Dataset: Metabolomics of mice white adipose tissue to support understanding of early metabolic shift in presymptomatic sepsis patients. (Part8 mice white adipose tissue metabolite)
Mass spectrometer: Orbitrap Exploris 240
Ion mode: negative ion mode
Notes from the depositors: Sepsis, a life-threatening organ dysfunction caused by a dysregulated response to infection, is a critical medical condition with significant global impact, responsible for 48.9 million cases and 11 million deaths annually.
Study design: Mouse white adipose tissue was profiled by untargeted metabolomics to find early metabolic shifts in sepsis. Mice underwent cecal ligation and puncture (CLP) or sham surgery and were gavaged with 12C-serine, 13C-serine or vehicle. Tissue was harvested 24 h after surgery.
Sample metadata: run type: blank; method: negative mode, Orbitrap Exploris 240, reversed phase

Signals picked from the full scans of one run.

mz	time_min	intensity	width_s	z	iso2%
308.864	11.49	4.0e4	7	-	-
426.103	11.49	3.6e4	11	-	-
218.868	11.49	3.4e4	11	-	-
455.786	11.49	3.3e4	7	-	-
157.863	11.49	3.1e4	5	-	-
271.874	11.50	3.6e4	43	-	-
173.876	11.50	3.6e4	14	-	-
557.814	11.50	3.0e4	6	-	-
147.935	11.50	2.8e4	14	-	-
231.939	11.50	2.6e4	3	-	-
182.902	11.51	4.0e4	83	-	-
214.880	11.51	3.0e4	10	-	-
495.791	11.51	3.0e4	6	-	-
480.811	11.53	5.2e4	128	-	-
660.824	11.53	3.7e4	32	-	-
246.908	11.53	3.7e4	17	-	-
482.811	11.53	2.7e4	16	-	-
130.940	11.53	2.6e4	7	-	-
463.890	11.54	3.9e4	9	-	-
342.824	11.54	3.7e4	16	-	-
256.867	11.54	3.5e4	12	-	-
206.855	11.54	2.8e4	10	-	-
480.793	11.54	2.7e4	9	-	-
388.890	11.54	2.6e4	7	-	-
494.816	11.54	2.5e4	5	-	-
458.862	11.55	4.9e4	180	-	-
539.825	11.55	3.2e4	11	-	-
117.000	11.55	3.0e4	7	-	-
328.891	11.55	2.5e4	5	-	-
203.074	11.56	4.0e4	3	-	-
452.923	11.56	3.7e4	9	-	-
538.826	11.56	3.1e4	12	-	-
320.834	11.56	3.0e4	14	-	-
148.939	11.56	2.9e4	4	-	-
598.855	11.56	2.9e4	10	-	-
417.849	11.57	3.1e4	10	-	-
238.858	11.57	2.9e4	13	-	-
394.817	11.57	2.6e4	7	-	-
135.895	11.57	2.5e4	15	-	-
353.849	11.58	6.5e4	28	-	-
271.228	11.58	6.2e4	6	-	-
209.919	11.58	4.5e4	5	-	-
790.694	11.58	4.4e4	11	-	-
690.750	11.58	4.3e4	34	-	-
561.865	11.58	4.1e4	9	-	-
146.884	11.58	3.0e4	16	-	-
321.872	11.58	2.6e4	5	-	-
669.749	11.59	5.0e4	59	-	-
230.905	11.59	4.5e4	10	-	-
128.871	11.59	3.6e4	7	-	-
184.890	11.59	3.1e4	10	-	-
306.925	11.59	2.8e4	3	-	-
222.841	11.60	3.7e4	24	-	-
236.920	11.60	3.2e4	47	-	-
530.792	11.60	3.1e4	5	-	-
119.033	11.60	3.1e4	9	-	-
187.098	11.60	2.6e4	5	-	-
462.878	11.61	7.2e4	22	-	-
141.936	11.61	3.9e4	107	-	-
118.993	11.61	3.6e4	37	-	-
157.863	11.61	3.2e4	11	-	-
576.863	11.61	3.0e4	23	-	-
266.896	11.62	4.3e4	26	-	-
756.740	11.62	3.4e4	7	-	-
204.897	11.62	2.8e4	5	-	-
306.908	11.64	3.7e4	11	-	-
86.947	11.64	3.4e4	8	-	-
147.939	11.65	3.8e4	18	-	-
154.974	11.65	3.4e4	10	-	-
142.929	11.65	2.9e4	5	-	-
256.868	11.65	2.8e4	5	-	-
660.710	11.65	2.8e4	5	-	-
386.859	11.65	2.6e4	7	-	-
102.933	11.66	7.6e4	4	-	-
203.074	11.66	4.1e4	13	-	-
318.798	11.66	4.0e4	93	-	-
147.942	11.66	3.7e4	24	-	-
101.981	11.66	3.5e4	23	-	-
256.921	11.66	3.0e4	12	-	-
679.705	11.66	2.6e4	5	-	-
156.895	11.66	2.6e4	10	-	-
507.876	11.67	3.4e4	26	-	-
305.910	11.67	3.2e4	8	-	-
209.929	11.67	2.8e4	18	-	-
339.233	11.68	3.8e4	5	-	-
130.984	11.68	2.7e4	11	-	-
218.868	11.68	2.7e4	5	-	-
612.749	11.68	2.7e4	5	-	-
219.950	11.69	1.0e5	5	-	-
173.876	11.69	3.4e4	43	-	-
350.858	11.69	3.2e4	15	-	-
206.855	11.69	3.1e4	11	-	-
142.944	11.69	2.8e4	5	-	-
136.906	11.70	5.1e4	120	-	-
222.841	11.70	3.6e4	3	-	-
191.946	11.70	3.1e4	11	-	-
330.827	11.71	2.7e4	15	-	-
384.874	11.72	3.8e4	4	-	-
189.940	11.72	3.2e4	24	-	-
187.098	11.73	4.6e4	7	-	-
860.678	11.73	3.3e4	8	-	-
177.952	11.73	3.0e4	11	-	-
522.777	11.73	2.6e4	8	-	-
790.694	11.74	4.2e4	9	-	-
672.027	11.74	3.6e4	4	-	-
452.923	11.74	3.2e4	9	-	-
482.811	11.74	3.2e4	9	-	-
483.792	11.74	2.9e4	10	-	-
306.925	11.74	2.6e4	6	-	-
680.058	11.76	6.9e4	5	-	-
681.059	11.76	5.6e4	4	-	-
608.736	11.76	3.7e4	25	-	-
488.778	11.76	3.0e4	4	-	-
324.846	11.76	2.8e4	5	-	-
372.901	11.76	2.6e4	10	-	-
670.029	11.77	5.6e4	3	-	-
114.949	11.77	5.1e4	102	-	-
142.929	11.77	4.1e4	17	-	-
131.944	11.78	4.5e4	135	-	-
165.894	11.78	4.3e4	7	-	-
204.974	11.78	4.1e4	34	-	-
284.878	11.78	3.7e4	20	-	-
228.897	11.78	3.5e4	24	-	-
414.851	11.78	3.2e4	5	-	-
159.947	11.78	3.1e4	7	-	-
451.808	11.79	3.6e4	14	-	-
256.921	11.79	3.3e4	4	-	-
256.868	11.79	3.1e4	11	-	-
327.906	11.80	3.9e4	12	-	-
187.889	11.80	3.8e4	82	-	-
260.902	11.80	3.7e4	7	-	-
594.838	11.80	3.3e4	9	-	-
177.962	11.80	2.8e4	9	-	-
320.834	11.81	3.5e4	7	-	-
525.772	11.81	3.3e4	7	-	-
154.974	11.81	3.2e4	8	-	-
128.871	11.81	2.6e4	9	-	-
219.951	11.82	1.1e5	9	-	-
102.934	11.82	8.0e4	9	-	-
576.862	11.82	4.9e4	20	-	-
624.708	11.82	3.8e4	20	-	-
602.765	11.82	3.7e4	13	-	-
172.894	11.82	3.7e4	15	-	-
541.824	11.82	3.6e4	7	-	-
123.911	11.82	3.0e4	7	-	-
325.907	11.83	4.5e4	82	-	-
365.884	11.83	4.3e4	50	-	-
437.814	11.83	3.9e4	24	-	-
756.740	11.83	3.8e4	4	-	-
450.843	11.83	3.1e4	5	-	-
333.864	11.83	3.0e4	5	-	-
290.890	11.83	2.7e4	5	-	-
403.849	11.83	2.5e4	7	-	-
463.890	11.84	3.7e4	9	-	-
398.887	11.84	3.2e4	8	-	-
285.853	11.84	2.8e4	7	-	-
119.033	11.84	2.8e4	11	-	-
102.942	11.84	2.8e4	6	-	-
309.857	11.85	4.4e4	55	-	-
340.203	11.85	4.1e4	6	-	-
157.863	11.85	3.9e4	37	-	-
181.908	11.85	3.8e4	25	-	-
156.895	11.85	3.6e4	3	-	-
557.815	11.85	3.3e4	9	-	-
276.896	11.87	3.6e4	34	-	-
328.891	11.87	2.9e4	16	-	-
263.955	11.87	2.8e4	6	-	-
466.796	11.89	2.9e4	25	-	-
672.780	11.90	4.4e4	40	-	-
288.936	11.90	4.4e4	49	-	-
130.984	11.90	4.2e4	12	-	-
418.846	11.90	3.4e4	14	-	-
407.879	11.90	3.2e4	13	-	-
175.962	11.91	1.1e5	6	-	-
527.808	11.91	1.0e5	4	-	-
390.872	11.91	1.0e5	5	-	-
498.785	11.91	1.0e5	3	-	-
511.829	11.91	9.1e4	7	-	-
132.923	11.91	8.8e4	5	-	-
262.858	11.91	6.6e4	5	-	-
597.791	11.91	6.5e4	7	-	-
350.858	11.91	5.5e4	3	-	-
147.935	11.91	5.3e4	27	-	-
223.951	11.91	4.5e4	49	-	-
517.779	11.91	4.5e4	34	-	-
184.890	11.91	4.5e4	28	-	-
561.866	11.91	4.4e4	5	-	-
186.934	11.91	4.4e4	43	-	-
244.884	11.91	4.2e4	45	-	-
162.934	11.91	4.2e4	39	-	-
583.811	11.91	4.1e4	9	-	-
178.904	11.91	4.1e4	38	-	-
138.899	11.91	3.6e4	3	-	-
209.919	11.91	3.6e4	5	-	-
221.842	11.91	3.2e4	7	-	-
166.994	11.91	3.2e4	7	-	-
209.929	11.91	3.1e4	9	-	-
557.870	11.91	3.0e4	5	-	-
293.179	11.91	3.0e4	9	-	-
208.977	11.91	3.0e4	3	-	-
579.812	11.91	2.8e4	9	-	-
462.878	11.92	5.6e4	6	-	-
89.941	11.92	4.0e4	73	-	-
319.890	11.92	3.4e4	9	-	-
147.942	11.92	3.2e4	12	-	-
404.954	11.92	3.0e4	11	-	-
544.819	11.93	5.1e4	59	-	-
302.874	11.93	3.7e4	38	-	-
203.074	11.93	2.9e4	6	-	-
417.849	11.93	2.7e4	4	-	-
102.934	11.94	7.8e4	12	-	-
259.872	11.94	6.3e4	2	-	-
202.929	11.94	4.6e4	12	-	-
201.867	11.94	4.4e4	20	-	-
86.947	11.94	4.1e4	7	-	-
602.765	11.94	3.4e4	12	-	-
225.799	11.94	3.4e4	7	-	-
174.952	11.94	3.2e4	5	-	-
135.895	11.94	3.0e4	11	-	-
673.743	11.95	4.3e4	33	-	-
285.853	11.95	3.6e4	12	-	-
355.849	11.95	3.5e4	24	-	-
667.703	11.95	3.1e4	6	-	-
616.769	11.96	4.5e4	6	-	-
164.836	11.96	3.5e4	16	-	-
330.899	11.96	3.4e4	55	-	-
306.908	11.96	3.4e4	32	-	-
314.848	11.96	3.2e4	11	-	-
220.945	11.96	3.1e4	16	-	-
432.182	11.96	3.1e4	9	-	-
535.807	11.96	3.0e4	5	-	-
340.204	11.96	2.8e4	3	-	-
778.713	11.99	3.9e4	10	-	-
250.884	11.99	3.8e4	4	-	-
606.735	11.99	2.9e4	7	-	-
538.801	12.00	4.0e4	29	-	-
372.901	12.00	3.6e4	7	-	-
117.000	12.00	3.2e4	4	-	-
766.695	12.00	2.9e4	5	-	-
260.981	12.00	2.6e4	6	-	-
244.884	12.01	4.0e4	32	-	-
617.768	12.01	3.9e4	14	-	-
278.890	12.01	3.8e4	18	-	-
178.961	12.01	3.7e4	11	-	-
483.791	12.01	3.2e4	6	-	-
119.033	12.01	3.1e4	5	-	-
224.909	12.01	3.0e4	3	-	-
486.786	12.02	5.8e4	46	-	-
468.816	12.02	4.5e4	116	-	-
155.897	12.02	4.2e4	41	-	-
191.946	12.02	3.4e4	21	-	-
333.864	12.02	2.6e4	7	-	-
166.994	12.03	4.0e4	16	-	-
790.695	12.03	3.8e4	13	-	-
330.827	12.03	3.6e4	6	-	-
463.890	12.03	3.5e4	11	-	-
260.902	12.03	3.3e4	7	-	-
327.906	12.03	3.1e4	3	-	-
611.717	12.03	2.6e4	6	-	-
493.819	12.03	2.6e4	7	-	-
176.949	12.04	5.2e4	82	-	-
356.130	12.04	4.4e4	5	-	-
414.851	12.04	3.8e4	29	-	-
488.778	12.04	2.8e4	12	-	-
533.807	12.05	3.8e4	10	-	-
450.841	12.05	3.6e4	3	-	-
172.894	12.05	3.5e4	22	-	-
522.776	12.06	3.5e4	12	-	-
102.934	12.07	8.0e4	4	-	-
147.939	12.07	3.6e4	20	-	-
324.908	12.07	2.6e4	17	-	-
236.879	12.08	3.6e4	8	-	-
208.923	12.08	3.3e4	5	-	-
367.877	12.08	3.3e4	16	-	-
452.923	12.08	2.9e4	7	-	-
454.135	12.08	2.7e4	7	-	-
219.951	12.10	1.1e5	11	-	-
209.928	12.10	2.6e4	3	-	-
159.009	12.10	2.5e4	5	-	-
325.907	12.11	4.4e4	18	-	-
186.934	12.11	4.0e4	25	-	-
690.751	12.11	3.7e4	22	-	-
541.824	12.11	3.4e4	4	-	-
130.939	12.11	2.7e4	5	-	-
550.799	12.12	4.4e4	38	-	-
306.924	12.12	3.9e4	17	-	-
790.696	12.12	3.9e4	14	-	-
319.890	12.12	3.7e4	10	-	-
284.878	12.12	3.3e4	12	-	-
256.921	12.12	3.2e4	12	-	-
214.880	12.12	3.2e4	19	-	-
148.939	12.12	3.0e4	3	-	-
488.808	12.12	2.8e4	11	-	-
203.074	12.12	2.6e4	8	-	-
102.933	12.13	8.9e4	3	-	-
236.920	12.13	3.9e4	32	-	-
617.768	12.13	3.8e4	16	-	-
348.839	12.13	3.3e4	10	-	-
576.863	12.13	2.8e4	3	-	-
222.841	12.13	2.7e4	9	-	-
766.694	12.13	2.7e4	5	-	-
519.778	12.14	4.6e4	101	-	-
538.801	12.14	4.2e4	7	-	-
290.890	12.14	3.3e4	16	-	-
591.762	12.14	3.1e4	10	-	-
266.896	12.15	3.9e4	22	-	-
561.865	12.15	3.9e4	14	-	-
159.887	12.15	3.8e4	24	-	-
204.974	12.15	3.8e4	10	-	-
151.884	12.16	5.0e4	68	-	-
305.870	12.16	4.1e4	35	-	-
344.864	12.16	2.8e4	6	-	-
455.787	12.16	2.8e4	8	-	-
276.896	12.16	2.7e4	11	-	-
380.922	12.17	4.2e4	85	-	-
860.678	12.17	3.6e4	7	-	-
748.725	12.17	3.5e4	16	-	-
146.884	12.17	3.5e4	30	-	-
321.872	12.17	3.3e4	12	-	-
488.778	12.17	2.9e4	14	-	-
328.890	12.17	2.8e4	8	-	-
102.934	12.18	8.0e4	5	-	-
177.952	12.18	2.9e4	11	-	-
292.883	12.18	2.8e4	7	-	-
246.908	12.19	4.5e4	18	-	-
417.849	12.19	3.4e4	10	-	-
507.876	12.19	3.2e4	26	-	-
101.981	12.19	3.0e4	5	-	-
228.897	12.20	3.9e4	60	-	-
318.891	12.20	3.3e4	14	-	-
606.788	12.20	3.2e4	12	-	-
128.871	12.20	2.9e4	7	-	-
388.890	12.20	2.9e4	10	-	-
362.941	12.22	4.2e4	25	-	-
165.844	12.22	3.7e4	18	-	-
535.807	12.22	3.6e4	31	-	-
189.940	12.23	3.5e4	18	-	-
450.843	12.23	3.4e4	7	-	-
284.878	12.23	3.2e4	7	-	-
372.901	12.23	3.1e4	27	-	-
527.808	12.23	3.1e4	9	-	-
432.182	12.24	3.6e4	5	-	-
750.722	12.24	3.2e4	5	-	-
208.977	12.24	2.6e4	4	-	-
624.707	12.25	3.9e4	8	-	-
556.720	12.25	3.7e4	7	-	-
204.974	12.25	3.2e4	11	-	-
142.944	12.25	2.7e4	7	-	-
210.916	12.25	2.6e4	5	-	-
166.921	12.25	2.6e4	11	-	-
135.895	12.26	3.2e4	13	-	-
199.851	12.26	3.0e4	10	-	-
165.894	12.26	3.0e4	5	-	-
608.735	12.26	2.5e4	5	-	-
678.796	12.27	4.3e4	4	-	-
308.863	12.27	4.2e4	6	-	-
188.888	12.27	3.9e4	133	-	-
576.863	12.27	3.8e4	12	-	-
147.942	12.27	3.4e4	11	-	-
530.792	12.27	3.2e4	3	-	-
518.832	12.27	2.8e4	3	-	-
130.984	12.28	3.8e4	3	-	-
256.868	12.28	2.9e4	21	-	-
178.961	12.29	3.3e4	6	-	-
187.098	12.29	3.3e4	9	-	-
191.937	12.29	3.1e4	22	-	-
340.203	12.29	3.0e4	24	-	-
257.906	12.29	2.5e4	10	-	-
544.818	12.30	3.8e4	7	-	-
418.846	12.30	3.6e4	20	-	-
138.899	12.30	3.2e4	3	-	-
619.767	12.31	4.2e4	14	-	-
266.896	12.31	3.8e4	24	-	-
860.678	12.31	3.2e4	7	-	-
538.826	12.31	3.0e4	4	-	-
166.994	12.31	2.9e4	9	-	-
256.921	12.31	2.7e4	6	-	-
118.993	12.33	3.3e4	6	-	-
350.858	12.34	3.8e4	8	-	-
669.750	12.34	3.4e4	12	-	-
398.887	12.34	3.3e4	11	-	-
606.736	12.34	3.3e4	5	-	-
238.858	12.34	3.3e4	9	-	-
328.891	12.34	3.2e4	5	-	-
318.798	12.34	2.9e4	9	-	-
219.950	12.35	1.0e5	8	-	-
330.827	12.35	3.7e4	9	-	-
756.740	12.35	3.6e4	18	-	-
214.926	12.35	2.7e4	11	-	-
557.871	12.35	2.5e4	5	-	-
333.864	12.35	2.5e4	8	-	-
339.807	12.36	4.6e4	222	-	-
778.711	12.36	4.0e4	25	-	-
384.874	12.36	4.0e4	34	-	-
426.104	12.36	3.2e4	13	-	-
102.934	12.37	8.1e4	9	-	-
744.785	12.37	3.1e4	7	-	-
292.883	12.37	3.0e4	5	-	-
654.806	12.38	4.9e4	52	-	-
541.824	12.38	4.0e4	11	-	-
